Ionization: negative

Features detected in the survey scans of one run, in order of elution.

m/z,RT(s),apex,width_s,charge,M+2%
116.930,31,5.1e0,4,-,-
140.896,32,1.1e1,11,-,-
338.842,32,4.1e0,6,-,-
340.856,33,7.9e0,7,-,-
418.795,33,5.1e0,7,-,-
214.824,34,7.0e0,10,-,-
446.787,34,4.1e0,8,-,-
142.893,35,1.1e1,11,-,-
307.782,36,1.6e1,18,-,-
270.870,36,1.1e1,6,-,-
453.677,36,5.1e0,6,-,-
323.739,36,5.1e0,9,-,-
527.695,37,6.1e0,6,-,-
202.894,37,5.1e0,7,-,-
396.836,39,5.1e0,9,-,-
190.929,40,6.1e0,6,-,-
259.897,55,1.8e1,15,-,-
256.891,58,1.3e1,16,-,-
399.992,60,1.5e1,4,-,-
251.927,61,1.7e1,11,-,-
144.897,61,1.4e1,6,-,-
531.045,62,1.5e1,8,-,-
655.930,63,1.8e1,5,-,-
116.009,65,1.3e1,5,-,-
448.829,66,1.7e1,7,-,-
399.784,66,1.6e1,10,-,-
503.171,66,1.5e1,9,-,-
486.818,66,1.4e1,11,-,-
284.909,66,1.0e1,7,-,-
546.858,66,9.1e0,8,-,-
450.835,67,1.8e1,6,-,-
426.016,68,1.2e1,9,-,-
305.781,68,8.1e0,9,-,-
116.933,68,8.0e0,7,-,-
485.811,68,6.7e0,12,-,-
490.842,69,2.0e1,5,-,-
143.899,69,1.5e1,21,-,-
452.136,69,1.4e1,4,-,-
244.858,69,1.3e1,8,-,-
144.895,71,2.0e1,5,-,-
143.001,71,1.9e1,6,-,-
328.919,71,7.8e0,11,-,-
112.988,72,1.1e1,9,-,-
137.011,74,1.0e1,12,-,-
540.048,74,1.0e1,8,-,-
176.850,75,7.1e0,7,-,-
140.900,77,2.0e1,13,-,-
163.062,78,1.8e1,9,-,-
517.997,79,1.6e1,6,-,-
486.866,79,1.5e1,9,-,-
371.957,79,1.2e1,8,-,-
395.984,79,6.1e0,7,-,-
304.917,84,1.3e1,8,-,-
668.067,85,1.9e1,9,-,-
611.937,86,1.9e1,5,-,-
742.058,86,1.5e1,11,-,-
173.008,88,2.0e1,6,-,-
147.031,88,1.6e1,6,-,-
797.958,88,1.4e1,5,-,-
296.887,88,1.4e1,5,-,-
466.792,88,1.3e1,8,-,-
557.835,89,2.2e1,9,-,-
463.789,89,1.8e1,8,-,-
700.078,89,1.7e1,9,-,-
579.026,89,1.7e1,7,-,-
457.790,89,1.6e1,7,-,-
620.025,92,1.9e1,7,-,-
180.857,92,7.1e0,7,-,-
431.898,93,1.5e1,6,-,-
402.806,93,9.1e0,5,-,-
392.814,93,6.1e0,7,-,-
116.963,94,2.1e1,4,-,-
433.899,94,1.9e1,6,-,-
501.947,94,1.8e1,6,-,-
266.002,94,1.6e1,4,-,-
493.965,94,8.1e0,7,-,-
504.872,94,7.9e0,7,-,-
183.971,95,1.9e1,7,-,-
274.921,95,1.4e1,5,-,-
178.841,95,1.3e1,6,-,-
422.126,95,1.3e1,10,-,-
417.807,95,1.0e1,9,-,-
565.035,96,1.5e1,9,-,-
140.901,97,1.5e1,17,-,-
426.017,97,9.1e0,12,-,-
142.892,98,1.1e1,8,-,-
341.115,99,1.0e1,6,-,-
143.899,100,1.6e1,9,-,-
163.890,100,8.1e0,11,-,-
305.778,102,1.7e1,7,-,-
137.007,102,1.5e1,15,-,-
301.791,103,1.5e1,4,-,-
144.895,106,2.1e1,13,-,-
388.936,107,1.9e1,6,-,-
322.976,107,8.1e0,5,-,-
390.939,108,1.8e1,6,-,-
307.085,108,1.8e1,11,-,-
111.008,108,1.3e1,15,-,-
393.941,109,1.6e1,6,-,-
128.039,109,8.1e0,12,-,-
272.085,110,1.5e1,8,-,-
176.844,110,1.0e1,10,-,-
504.832,110,8.1e0,8,-,-
621.020,110,7.1e0,9,-,-
300.791,111,1.1e1,8,-,-
392.802,111,6.1e0,10,-,-
426.022,113,1.2e1,7,-,-
111.012,115,1.1e1,11,-,-
143.897,116,1.6e1,8,-,-
137.006,116,1.4e1,16,-,-
102.947,116,1.2e1,7,-,-
537.895,116,7.1e0,9,-,-
220.825,117,9.1e0,12,-,-
240.868,118,1.8e1,6,-,-
188.889,119,7.1e0,10,-,-
130.088,120,2.0e1,9,-,-
738.024,120,7.1e0,9,-,-
304.788,121,1.7e1,6,-,-
298.784,121,1.0e1,9,-,-
310.785,124,6.1e0,9,-,-
238.871,124,5.1e0,9,-,-
140.902,125,1.3e1,19,-,-
308.789,125,1.1e1,20,-,-
522.069,128,1.7e1,7,-,-
145.900,128,1.0e1,5,-,-
531.904,129,1.3e1,8,-,-
685.184,130,1.6e1,8,-,-
535.007,130,1.1e1,9,-,-
116.928,130,8.1e0,14,-,-
187.892,130,6.5e0,9,-,-
620.036,131,8.9e0,9,-,-
140.897,133,1.0e1,8,-,-
303.786,134,8.6e0,7,-,-
103.922,135,5.1e0,8,-,-
247.942,137,1.9e1,7,-,-
148.903,138,8.1e0,17,-,-
479.046,139,1.2e1,7,-,-
144.897,140,1.7e1,19,-,-
145.901,144,8.1e0,16,-,-
611.147,148,2.1e1,6,-,-
148.902,149,1.2e1,9,-,-
247.943,150,1.5e1,6,-,-
244.864,150,9.1e0,12,-,-
144.895,151,1.7e1,26,-,-
140.899,155,1.3e1,16,-,-
145.897,160,1.3e1,10,-,-
240.862,164,1.1e1,7,-,-
137.011,165,1.3e1,7,-,-
143.896,166,1.2e1,9,-,-
148.902,167,1.0e1,7,-,-
308.786,168,1.5e1,14,-,-
142.891,169,1.7e1,6,-,-
306.781,169,1.3e1,7,-,-
401.812,169,9.1e0,7,-,-
244.865,169,6.1e0,8,-,-
166.890,170,7.1e0,10,-,-
190.888,170,6.1e0,11,-,-
304.793,172,1.8e1,7,-,-
115.924,172,5.1e0,7,-,-
140.897,173,1.4e1,5,-,-
143.900,174,1.6e1,11,-,-
360.709,174,5.1e0,8,-,-
180.856,175,1.0e1,8,-,-
528.910,175,7.1e0,10,-,-
187.888,180,1.0e1,13,-,-
768.169,180,9.1e0,8,-,-
246.863,182,1.1e1,14,-,-
308.782,183,1.2e1,6,-,-
174.864,184,8.1e0,7,-,-
879.128,187,2.0e1,5,-,-
646.058,188,1.5e1,7,-,-
190.887,188,1.2e1,8,-,-
238.871,188,7.1e0,15,-,-
1008.976,189,1.6e1,8,-,-
140.897,189,9.1e0,7,-,-
140.902,190,1.4e1,13,-,-
247.940,190,1.2e1,10,-,-
855.108,194,1.9e1,5,-,-
607.886,195,1.2e1,9,-,-
145.901,198,1.1e1,12,-,-
302.785,199,1.3e1,23,-,-
243.865,204,7.1e0,7,-,-
143.900,207,1.5e1,20,-,-
694.889,208,1.2e1,6,-,-
148.904,211,1.6e1,14,-,-
140.900,212,1.9e1,35,-,-
242.864,217,8.1e0,14,-,-
142.893,221,1.3e1,11,-,-
115.921,221,6.1e0,13,-,-
176.848,222,1.2e1,20,-,-
116.930,227,1.5e1,30,-,-
148.900,229,1.1e1,9,-,-
760.056,238,1.6e1,8,-,-
547.013,239,2.0e1,9,-,-
702.069,240,2.1e1,8,-,-
304.783,243,1.6e1,8,-,-
148.904,243,1.0e1,5,-,-
401.803,244,1.1e1,9,-,-
143.900,246,1.8e1,26,-,-
786.220,247,1.4e1,7,-,-
148.899,248,1.2e1,5,-,-
140.901,248,7.1e0,8,-,-
137.011,249,1.3e1,6,-,-
246.854,249,8.1e0,9,-,-
144.897,250,1.9e1,12,-,-
533.023,255,1.4e1,9,-,-
142.900,257,1.7e1,6,-,-
116.930,258,2.2e1,33,-,-
148.902,259,1.3e1,9,-,-
240.863,261,1.0e1,10,-,-
304.788,263,1.6e1,5,-,-
176.849,263,1.2e1,5,-,-
246.936,264,2.1e1,9,-,-
250.944,264,1.9e1,9,-,-
144.896,264,1.8e1,7,-,-
300.790,264,1.2e1,5,-,-
140.899,264,1.1e1,8,-,-
250.942,273,2.0e1,11,-,-
144.900,273,2.0e1,8,-,-
115.923,273,6.2e0,4,-,-
145.901,274,1.7e1,12,-,-
517.139,274,1.1e1,5,-,-
190.890,274,9.1e0,9,-,-
146.901,275,1.9e1,7,-,-
594.156,275,1.6e1,7,-,-
140.898,275,1.3e1,6,-,-
997.262,275,1.0e1,9,-,-
188.883,275,7.9e0,8,-,-
666.074,278,2.1e1,9,-,-
599.020,282,1.0e1,11,-,-
178.841,288,1.3e1,19,-,-
195.067,288,1.2e1,12,-,-
719.039,290,2.0e1,6,-,-
246.935,290,1.3e1,6,-,-
145.898,290,1.1e1,6,-,-
148.898,290,1.1e1,10,-,-
475.185,296,1.3e1,7,-,-
946.152,298,1.2e1,6,-,-
635.120,299,1.2e1,9,-,-
220.831,299,8.1e0,11,-,-
300.791,301,1.0e1,11,-,-
609.145,302,1.9e1,7,-,-
142.901,302,1.2e1,9,-,-
246.936,303,2.1e1,14,-,-
188.885,303,1.2e1,5,-,-
115.921,303,1.2e1,17,-,-
179.056,304,9.1e0,6,-,-
401.814,304,6.1e0,6,-,-
429.179,305,2.1e1,10,-,-
102.952,305,6.5e0,6,-,-
184.893,306,6.7e0,10,-,-
305.784,307,1.3e1,8,-,-
308.785,307,1.1e1,14,-,-
341.111,308,2.1e1,8,-,-
148.903,310,1.4e1,19,-,-
562.087,310,7.1e0,8,-,-
178.843,311,2.0e1,10,-,-
242.867,311,1.3e1,19,-,-
248.936,312,1.8e1,7,-,-
240.873,313,1.2e1,10,-,-
143.900,314,1.9e1,34,-,-
493.113,315,1.5e1,5,-,-
515.012,316,2.2e1,8,-,-
580.009,316,1.8e1,7,-,-
310.791,317,9.1e0,13,-,-
100.932,320,8.1e0,7,-,-
304.787,321,1.3e1,12,-,-
220.831,322,1.1e1,7,-,-
142.897,323,1.6e1,17,-,-
140.900,323,1.5e1,53,-,-
247.942,323,1.0e1,7,-,-
146.939,323,7.1e0,5,-,-
248.939,324,1.9e1,39,-,-
102.952,324,1.2e1,11,-,-
115.920,325,1.2e1,11,-,-
244.868,325,1.0e1,8,-,-
493.102,327,2.1e1,12,-,-
188.889,327,7.1e0,9,-,-
548.013,327,4.1e0,9,-,-
529.131,328,5.1e0,7,-,-
304.785,329,1.4e1,7,-,-
145.902,329,1.4e1,24,-,-
366.727,329,5.1e0,6,-,-
299.783,331,8.1e0,8,-,-
298.801,331,6.1e0,8,-,-
611.148,331,5.1e0,6,-,-
218.827,332,7.1e0,8,-,-
262.821,332,6.1e0,6,-,-
144.898,333,2.0e1,16,-,-
260.821,333,5.1e0,10,-,-
176.849,334,1.1e1,5,-,-
454.069,334,1.0e1,4,-,-
175.872,334,5.1e0,9,-,-
751.299,335,1.5e1,6,-,-
270.864,335,1.1e1,17,-,-
104.930,335,5.6e0,10,-,-
757.249,335,5.1e0,6,-,-
302.787,336,1.4e1,21,-,-
100.936,337,6.1e0,7,-,-
246.941,338,1.7e1,14,-,-
137.008,338,1.4e1,13,-,-
260.821,338,5.1e0,10,-,-
115.924,341,1.3e1,6,-,-
548.035,342,8.1e0,11,-,-
591.010,343,1.9e1,8,-,-
140.899,343,1.5e1,19,-,-
246.937,344,1.7e1,9,-,-
145.905,344,1.2e1,5,-,-
304.791,346,1.7e1,8,-,-
142.898,346,1.6e1,6,-,-
485.202,346,9.1e0,9,-,-
104.930,347,6.1e0,11,-,-
146.939,348,1.0e1,12,-,-
240.863,350,1.2e1,15,-,-
192.889,351,6.1e0,5,-,-
187.890,352,6.6e0,13,-,-
154.946,352,5.1e0,10,-,-
142.900,353,1.5e1,6,-,-
260.812,353,5.6e0,5,-,-
270.859,354,9.1e0,16,-,-
174.865,355,1.1e1,6,-,-
102.950,355,1.1e1,5,-,-
306.781,356,1.9e1,8,-,-
582.016,359,2.0e1,6,-,-
625.013,360,1.7e1,4,-,-
415.992,360,1.6e1,8,-,-
244.856,361,8.9e0,10,-,-
248.936,364,1.3e1,4,-,-
178.844,365,8.1e0,5,-,-
270.867,367,1.1e1,10,-,-
188.889,368,9.1e0,8,-,-
884.184,369,2.1e1,6,-,-
240.868,369,1.2e1,14,-,-
937.162,370,1.9e1,5,-,-
174.861,370,1.0e1,12,-,-
102.952,370,9.2e0,6,-,-
248.946,372,1.6e1,9,-,-
307.789,372,9.4e0,13,-,-
401.821,372,8.1e0,9,-,-
182.868,372,5.1e0,7,-,-
142.889,373,1.3e1,10,-,-
163.887,373,6.1e0,16,-,-
308.782,374,8.1e0,11,-,-
144.897,378,1.9e1,6,-,-
145.901,379,1.0e1,8,-,-
248.939,380,1.9e1,14,-,-
145.897,380,1.4e1,12,-,-
148.902,380,1.2e1,18,-,-
220.832,380,7.1e0,12,-,-
148.898,381,1.1e1,21,-,-
258.820,381,7.1e0,4,-,-
609.157,381,6.1e0,8,-,-
234.868,381,5.1e0,10,-,-
465.232,382,1.6e1,4,-,-
143.898,383,1.9e1,8,-,-
137.009,383,1.6e1,34,-,-
846.190,383,1.2e1,7,-,-
163.891,383,5.1e0,6,-,-
246.937,385,1.7e1,14,-,-
140.900,386,1.8e1,39,-,-
174.863,386,1.2e1,6,-,-
176.853,386,1.2e1,8,-,-
302.792,386,9.1e0,11,-,-
184.895,386,6.7e0,8,-,-
190.890,389,1.1e1,15,-,-
101.970,389,6.2e0,10,-,-
143.108,390,1.1e1,5,-,-
192.891,390,8.1e0,12,-,-
248.865,390,5.1e0,10,-,-
310.787,390,4.3e0,6,-,-
342.836,390,4.1e0,7,-,-
270.866,391,1.1e1,11,-,-
101.968,391,5.1e0,8,-,-
214.824,391,4.0e0,8,-,-
403.702,391,3.3e0,9,-,-
184.887,392,7.1e0,6,-,-
401.805,392,7.1e0,10,-,-
189.889,394,7.1e0,8,-,-
759.262,395,6.3e0,11,-,-
563.142,395,4.1e0,9,-,-
200.886,397,9.1e0,8,-,-
144.893,398,2.0e1,9,-,-
142.901,398,1.1e1,11,-,-
137.006,398,8.1e0,8,-,-
216.836,398,6.1e0,8,-,-
824.552,399,1.6e1,13,-,-
306.790,399,1.5e1,6,-,-
302.782,399,1.1e1,8,-,-
143.899,401,1.8e1,9,-,-
200.894,402,1.0e1,8,-,-
438.241,402,1.0e1,7,-,-
304.785,403,1.2e1,5,-,-
298.785,403,7.1e0,11,-,-
103.920,403,5.1e0,8,-,-
438.251,404,1.7e1,14,-,-
192.897,405,4.1e0,10,-,-
250.947,406,1.4e1,6,-,-
146.936,406,1.2e1,6,-,-
663.123,406,6.1e0,8,-,-
218.829,406,6.1e0,7,-,-
